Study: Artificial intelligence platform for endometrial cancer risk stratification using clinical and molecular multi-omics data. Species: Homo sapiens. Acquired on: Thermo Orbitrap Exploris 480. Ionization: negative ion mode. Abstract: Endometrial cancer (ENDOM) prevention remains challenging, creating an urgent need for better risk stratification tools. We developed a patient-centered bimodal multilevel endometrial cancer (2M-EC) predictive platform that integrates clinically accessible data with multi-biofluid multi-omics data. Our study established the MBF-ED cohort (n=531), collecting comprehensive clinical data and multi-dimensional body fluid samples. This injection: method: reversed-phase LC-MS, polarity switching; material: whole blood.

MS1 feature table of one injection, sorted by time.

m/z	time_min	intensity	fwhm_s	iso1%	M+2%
354.994	0.92	6.7e5	19	-	-
580.997	0.92	6.3e5	9	-	-
176.039	0.93	2.0e6	3	-	-
218.103	0.93	1.9e6	4	-	-
174.030	0.93	1.1e6	7	-	-
712.061	0.93	1.1e6	10	-	-
528.938	0.93	1.0e6	9	-	-
209.054	0.93	7.3e5	17	-	-
292.140	0.93	7.3e5	7	-	-
163.061	0.93	6.8e5	18	-	-
169.012	0.93	6.1e5	8	-	-
498.968	0.93	6.0e5	12	-	-
208.062	0.94	2.9e6	4	-	-
754.024	0.94	1.5e6	19	-	-
392.992	0.94	1.4e6	11	-	-
178.973	0.94	1.4e6	13	-	-
310.989	0.94	1.2e6	9	-	-
267.096	0.94	1.0e6	3	-	-
338.937	0.94	9.1e5	9	-	-
284.032	0.94	8.4e5	12	-	-
295.004	0.94	7.6e5	9	-	-
490.971	0.94	7.4e5	8	-	-
340.934	0.94	7.4e5	12	-	-
188.076	0.94	7.1e5	11	-	-
216.049	0.94	6.5e5	8	-	-
394.989	0.94	6.0e5	8	-	-
123.545	0.95	3.5e6	3	-	-
353.019	0.95	2.1e6	17	-	-
512.965	0.95	2.0e6	11	-	-
578.993	0.95	1.1e6	11	-	-
552.019	0.95	8.9e5	5	-	-
128.072	0.95	6.6e5	7	-	-
652.926	0.95	6.0e5	9	-	-
181.051	0.96	3.5e6	3	-	-
447.047	0.96	2.1e6	7	-	-
440.036	0.96	1.6e6	16	-	-
676.970	0.96	1.2e6	16	-	-
660.996	0.96	9.5e5	15	-	-
769.998	0.96	7.9e5	20	-	-
474.995	0.96	6.9e5	13	-	-
73.029	0.97	6.4e6	3	-	-
88.040	0.97	3.1e6	19	-	-
118.969	0.97	3.1e6	27	-	-
365.044	0.97	1.8e6	7	-	-
260.057	0.97	1.4e6	15	-	-
366.984	0.97	1.4e6	11	-	-
544.033	0.97	9.5e5	11	-	-
155.033	0.97	9.0e5	5	-	-
87.045	0.97	7.7e5	5	-	-
573.012	0.97	6.4e5	7	-	-
187.001	0.97	6.1e5	17	-	-
470.980	0.98	1.6e6	22	-	-
200.945	0.98	1.6e6	20	-	-
343.029	0.98	1.3e6	6	-	-
522.038	0.98	1.1e6	13	-	-
720.046	0.98	8.8e5	9	-	-
692.944	0.98	8.4e5	13	-	-
390.976	0.98	6.0e5	8	-	-
351.011	1.00	7.0e6	9	14	-
198.075	1.00	2.3e6	13	-	-
282.958	1.00	1.5e6	15	-	-
158.046	1.00	1.2e6	12	-	-
364.978	1.00	8.6e5	27	-	-
434.017	1.00	6.9e5	11	-	-
78.959	1.01	6.7e6	7	-	-
172.031	1.01	1.8e6	17	-	-
223.082	1.01	1.2e6	13	-	-
352.997	1.01	1.1e6	17	27	-
536.047	1.01	8.9e5	13	-	-
173.093	1.01	8.6e5	10	-	-
227.065	1.01	6.9e5	8	-	-
259.130	1.01	6.5e5	3	-	-
200.954	1.01	6.3e5	11	-	-
187.072	1.02	7.3e6	14	-	-
158.106	1.02	6.6e6	13	-	-
335.034	1.02	6.3e6	16	-	-
143.083	1.02	5.1e6	11	8	-
123.545	1.02	4.4e6	9	-	-
272.065	1.02	4.3e6	13	-	-
499.040	1.02	2.6e6	18	25	-
280.979	1.02	2.2e6	26	-	-
515.016	1.02	2.2e6	13	27	-
86.025	1.02	2.0e6	11	-	-
166.008	1.02	1.9e6	8	-	-
75.009	1.02	1.6e6	10	-	-
685.040	1.02	1.5e6	16	-	-
202.096	1.02	1.5e6	12	-	-
266.076	1.02	1.4e6	17	-	-
156.029	1.02	1.4e6	7	-	-
448.989	1.02	1.3e6	13	-	-
850.995	1.02	7.5e5	17	-	-
198.975	1.02	6.4e5	17	-	-
545.027	1.02	6.3e5	7	-	-
324.104	1.02	6.2e5	15	-	-
455.006	1.03	6.3e6	20	16	-
417.037	1.03	5.2e6	17	17	-
156.023	1.03	3.2e6	7	22	-
112.052	1.03	2.7e6	32	-	-
444.985	1.03	1.4e6	27	-	-
597.019	1.03	1.3e6	16	-	-
